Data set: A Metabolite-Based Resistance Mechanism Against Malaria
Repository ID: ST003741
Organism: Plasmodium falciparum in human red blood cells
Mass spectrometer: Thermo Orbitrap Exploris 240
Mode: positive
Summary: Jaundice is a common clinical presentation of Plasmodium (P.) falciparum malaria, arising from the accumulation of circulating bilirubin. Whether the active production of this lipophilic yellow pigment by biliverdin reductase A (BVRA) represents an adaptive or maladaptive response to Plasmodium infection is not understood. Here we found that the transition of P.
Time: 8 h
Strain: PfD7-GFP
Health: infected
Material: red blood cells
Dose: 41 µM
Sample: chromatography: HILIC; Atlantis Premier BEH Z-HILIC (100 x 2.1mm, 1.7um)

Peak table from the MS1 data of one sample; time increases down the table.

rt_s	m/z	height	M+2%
3	616.1754	2.5e5	-
7	194.1172	1.9e5	-
15	194.1172	2.0e5	-
42	721.5053	1.3e5	-
43	680.4788	5.1e5	11
43	554.1748	2.8e5	-
43	663.4523	2.7e5	12
43	628.1934	2.2e5	-
43	750.4054	1.9e5	46
43	702.2121	1.3e5	-
43	707.4896	1.2e5	-
44	530.3465	4.7e5	-
44	403.2318	2.2e5	-
44	448.2896	1.9e5	-
44	442.3285	1.2e5	-
44	659.4800	1.2e5	-
44	615.4538	1.1e5	-
44	463.1299	1.1e5	-
44	571.4278	1.1e5	-
44	406.2792	1.1e5	-
44	480.1563	1.0e5	-
44	557.4123	9.4e4	-
44	535.3992	8.7e4	-
44	371.1005	8.1e4	-
44	703.5059	8.1e4	-
44	486.3544	7.8e4	-
44	362.2532	6.7e4	-
45	364.3415	5.7e5	-
45	438.3781	5.0e5	-
45	424.3625	4.6e5	-
45	377.3255	4.6e5	-
45	422.3832	4.0e5	-
45	502.3154	3.9e5	-
45	408.3676	3.9e5	-
45	289.2732	2.6e5	-
45	371.2550	2.3e5	-
45	306.2998	2.3e5	-
45	406.2427	2.1e5	-
45	363.3098	1.8e5	-
45	267.1715	1.8e5	-
45	325.2003	1.6e5	-
45	452.3937	1.6e5	-
45	482.3680	1.3e5	-
45	485.2889	1.2e5	-
45	484.3470	1.2e5	-
45	291.2314	1.2e5	-
45	556.4407	1.1e5	-
45	593.4409	1.1e5	-
45	674.5035	1.1e5	-
45	637.4668	1.0e5	-
45	425.2139	1.0e5	-
45	411.3575	9.6e4	-
45	392.3365	9.5e4	-
45	282.2787	9.5e4	-
45	273.2208	9.2e4	-
45	366.2995	9.0e4	-
45	558.1508	8.9e4	-
45	732.5453	8.8e4	-
45	600.4670	8.3e4	-
45	279.1587	8.2e4	-
45	579.4253	8.1e4	-
45	311.2551	7.9e4	-
45	549.4149	7.9e4	-
45	410.3467	7.6e4	-
45	542.3889	7.5e4	-
45	326.3047	7.5e4	-
45	623.4515	7.4e4	-
45	392.3727	7.4e4	-
45	540.4096	7.3e4	-
45	420.3313	7.1e4	-
45	422.3642	7.0e4	-
45	354.3359	6.9e4	-
46	378.2116	5.2e5	-
46	558.4201	4.6e5	-
46	291.2525	4.3e5	-
46	296.2579	3.5e5	-
46	322.2946	3.4e5	37
46	352.3051	3.0e5	-
46	364.1959	2.9e5	-
46	305.2681	2.3e5	-
46	355.2812	2.2e5	-
46	616.4615	1.9e5	-
46	468.3886	1.8e5	-
46	366.3206	1.7e5	-
46	426.3054	1.6e5	-
46	341.3155	1.6e5	-
46	348.3102	1.5e5	-
46	151.0962	1.4e5	-
46	392.2272	1.4e5	-
46	433.1990	1.3e5	-
46	396.3312	1.3e5	-
46	339.2999	1.3e5	-
46	424.3262	1.2e5	-
46	280.2631	1.2e5	-
46	308.2427	1.1e5	-
46	298.2735	1.1e5	-
46	498.3628	1.1e5	-
46	289.2157	1.0e5	-
46	327.0075	9.9e4	-
46	322.2735	8.8e4	-
